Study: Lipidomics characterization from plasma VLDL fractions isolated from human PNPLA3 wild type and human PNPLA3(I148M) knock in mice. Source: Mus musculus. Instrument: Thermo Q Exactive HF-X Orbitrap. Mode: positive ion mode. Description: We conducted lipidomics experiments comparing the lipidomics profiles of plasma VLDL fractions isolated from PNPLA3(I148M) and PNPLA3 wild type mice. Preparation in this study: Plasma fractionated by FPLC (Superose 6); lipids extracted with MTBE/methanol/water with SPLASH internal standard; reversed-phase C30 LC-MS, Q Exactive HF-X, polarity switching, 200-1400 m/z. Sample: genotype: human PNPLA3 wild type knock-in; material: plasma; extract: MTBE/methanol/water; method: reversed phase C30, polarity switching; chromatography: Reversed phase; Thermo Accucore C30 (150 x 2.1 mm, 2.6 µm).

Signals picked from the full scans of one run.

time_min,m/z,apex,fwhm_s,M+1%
25.02,1069.0826,1.6e5,9,-
25.02,254.9075,1.3e5,9,-
25.04,443.1831,4.2e5,145,-
25.04,339.1774,2.1e5,55,-
25.04,268.1399,2.1e5,129,-
25.04,743.6784,1.5e5,17,-
25.05,283.1874,2.1e5,12,-
25.05,408.3322,1.9e5,16,-
25.05,1182.1841,1.7e5,17,118
25.05,407.3347,1.6e5,7,-
25.05,432.2811,1.5e5,9,-
25.07,321.1663,1.7e5,10,-
25.07,261.0657,1.5e5,11,-
25.08,1013.9966,2.4e5,52,79
25.08,1072.0623,2.1e5,19,-
25.08,967.0436,1.6e5,12,-
25.08,313.1980,1.5e5,9,-
25.08,453.3978,1.4e5,4,-
25.10,685.4364,3.4e5,123,-
25.10,1041.0504,1.5e5,8,-
25.10,263.1116,1.5e5,10,-
25.11,814.7152,2.8e5,145,62
25.13,1007.8645,3.8e5,146,-
25.13,986.8902,3.5e5,145,-
25.13,859.7612,1.7e5,10,-
25.13,367.1709,1.6e5,10,-
25.14,1096.1092,2.2e5,17,-
25.14,714.6597,1.6e5,9,-
25.15,1044.0312,2.9e5,12,-
25.15,327.0081,2.3e5,93,-
25.15,240.1455,2.1e5,10,-
25.15,272.1857,2.0e5,11,-
25.15,518.2601,1.9e5,46,-
25.15,830.7101,1.8e5,23,-
25.15,286.2376,1.8e5,17,-
25.15,325.2598,1.7e5,9,-
25.15,610.5961,1.6e5,10,-
25.15,1013.0183,1.3e5,6,-
25.17,204.1595,2.4e5,30,-
25.17,261.2424,2.1e5,40,-
25.17,384.3473,1.7e5,12,-
25.17,217.1198,1.6e5,12,-
25.17,757.7908,1.6e5,8,-
25.17,571.4613,1.6e5,15,-
25.17,496.3847,1.6e5,6,-
25.18,757.6937,2.3e5,10,-
25.18,719.6505,2.1e5,10,-
25.18,1084.0736,1.7e5,15,-
25.20,227.1002,3.6e5,150,-
25.20,283.0802,3.6e5,210,-
25.20,680.5788,3.6e5,145,-
25.20,875.7564,2.4e5,58,-
25.20,313.9962,2.0e5,33,-
25.21,966.0421,4.2e5,195,-
25.21,419.3150,2.1e5,24,-
25.21,522.5087,1.9e5,4,-
25.21,668.6182,1.9e5,17,-
25.23,969.9965,1.9e5,12,-
25.23,547.2890,1.8e5,18,-
25.23,466.3755,1.7e5,10,-
25.23,246.1202,1.7e5,12,-
25.23,880.9434,1.6e5,8,-
25.24,261.1962,2.5e5,11,-
25.24,432.2382,2.3e5,59,-
25.24,340.3320,2.1e5,10,-
25.24,1100.0936,2.1e5,17,-
25.24,577.5128,1.6e5,16,-
25.26,770.6901,3.5e5,144,-
25.26,240.1706,2.2e5,60,-
25.26,990.8661,1.7e5,6,-
25.27,207.0852,3.7e5,149,-
25.27,248.1869,2.3e5,93,-
25.27,343.2457,1.8e5,22,-
25.27,229.1048,1.8e5,11,-
25.29,270.1424,2.5e5,91,-
25.29,262.0503,2.3e5,31,-
25.29,425.2872,2.3e5,28,-
25.30,224.1758,4.1e5,28,-
25.30,309.2281,3.5e5,20,-
25.30,276.1567,3.1e5,17,-
25.30,281.1595,3.0e5,22,-
25.30,369.2978,2.9e5,10,-
25.30,251.1253,2.7e5,8,-
25.30,248.1120,2.6e5,73,-
25.30,429.3187,2.4e5,10,-
25.30,257.1142,2.4e5,9,-
25.30,413.3237,2.3e5,4,-
25.30,214.0898,2.3e5,30,-
25.30,279.1439,2.3e5,34,-
25.30,230.1014,2.2e5,5,-
25.31,385.2924,3.8e5,8,-
25.31,457.2774,3.5e5,13,-
25.31,311.2077,3.2e5,5,-
25.31,263.1492,2.9e5,128,-
25.31,241.0696,2.9e5,15,-
25.31,316.1726,2.7e5,4,-
25.31,297.1919,2.5e5,16,-
25.31,331.2092,2.5e5,95,-
25.31,320.1466,2.4e5,6,-
25.31,311.2440,2.3e5,11,-
25.31,295.1757,2.3e5,5,-
25.31,305.1571,2.3e5,9,-
25.31,341.1567,1.9e5,5,-
25.33,240.1081,4.1e5,8,-
25.33,282.1174,3.8e5,18,-
25.33,249.1335,3.8e5,9,-
25.33,241.1294,3.1e5,34,-
25.33,247.0778,3.0e5,5,-
25.33,243.0913,2.4e5,6,-
25.33,322.1621,2.3e5,9,-
25.33,212.1757,2.3e5,4,-
25.34,243.1452,4.0e5,23,-
25.34,210.1602,3.1e5,20,-
25.34,363.2501,3.1e5,13,-
25.34,369.2246,2.9e5,9,-
25.34,216.1456,2.8e5,30,-
25.34,282.1922,2.7e5,16,-
25.34,303.2541,2.6e5,15,-
25.34,401.3022,2.1e5,19,-
25.34,263.2230,2.0e5,11,-
25.36,235.1186,4.3e5,10,-
25.36,267.1442,3.8e5,10,-
25.36,295.9565,3.7e5,3,-
25.36,381.2241,3.7e5,4,-
25.36,330.1879,3.6e5,8,-
25.36,274.1508,3.6e5,8,-
25.36,324.1775,3.6e5,8,-
25.36,255.1449,3.2e5,18,-
25.36,277.1659,3.0e5,7,-
25.36,384.1986,3.0e5,8,-
25.36,233.1396,2.9e5,13,-
25.36,387.2103,2.9e5,3,-
25.36,212.1144,2.8e5,6,-
25.36,293.2698,2.7e5,232,-
25.36,392.9940,2.5e5,6,-
25.36,343.2090,2.4e5,9,-
25.36,291.2539,2.4e5,17,-
25.36,395.2400,2.4e5,8,-
25.36,273.1311,2.3e5,12,-
25.36,280.2130,2.3e5,15,-
25.36,285.1549,2.2e5,12,-
25.36,321.2645,2.1e5,16,-
25.36,285.1921,2.0e5,22,-
25.36,252.1086,2.0e5,14,-
25.36,278.1604,1.9e5,23,-
25.37,205.0196,4.3e5,6,-
25.37,395.2154,4.2e5,7,-
25.37,262.1294,4.1e5,5,-
25.37,307.1762,4.1e5,7,-
25.37,278.1974,3.9e5,8,-
25.37,349.2095,3.9e5,7,-
25.37,354.1876,3.9e5,8,-
25.37,231.1351,3.9e5,32,-
25.37,356.2034,3.8e5,8,-
25.37,277.2022,3.8e5,16,-
25.37,401.2261,3.6e5,6,-
25.37,296.1332,3.5e5,9,-
25.37,236.1507,3.4e5,11,-
25.37,372.1989,3.3e5,5,-
25.37,336.1776,3.2e5,9,-
25.37,399.2101,3.1e5,8,-
25.37,250.1662,3.1e5,16,-
25.37,411.2099,3.0e5,6,-
25.37,271.1764,2.9e5,17,-
25.37,256.1403,2.9e5,11,-
25.37,305.1970,2.9e5,8,-
25.37,293.1970,2.9e5,19,-
25.37,238.1297,2.9e5,10,-
25.37,283.1512,2.8e5,10,-
25.37,291.2177,2.8e5,18,-
25.37,277.1769,2.8e5,12,-
25.37,291.1814,2.8e5,5,-
25.37,365.2293,2.8e5,11,-
25.37,232.1547,2.7e5,64,-
25.37,272.1351,2.7e5,5,-
25.37,220.1193,2.7e5,9,-
25.37,383.2151,2.6e5,9,-
25.37,280.1388,2.6e5,7,-
25.37,247.1917,2.5e5,10,-
25.37,397.2308,2.5e5,8,-
25.37,379.2453,2.4e5,7,-
25.37,284.1715,2.3e5,7,-
25.37,296.1713,2.2e5,9,-
25.37,498.9009,2.2e5,3,-
25.37,303.1926,2.1e5,12,-
25.37,222.1715,2.1e5,18,-
25.37,262.1660,2.0e5,12,-
25.37,276.1818,2.0e5,12,-
25.37,398.2145,1.7e5,4,-
25.39,295.1509,4.3e5,9,-
25.39,441.2203,4.2e5,6,-
25.39,247.1553,4.0e5,10,-
25.39,439.2413,4.0e5,5,-
25.39,219.1605,3.9e5,11,-
25.39,381.2358,3.8e5,7,-
25.39,261.1710,3.8e5,7,-
25.39,249.2074,3.8e5,11,-
25.39,220.9347,3.7e5,7,-
25.39,308.1826,3.7e5,8,-
25.39,382.1827,3.6e5,6,-
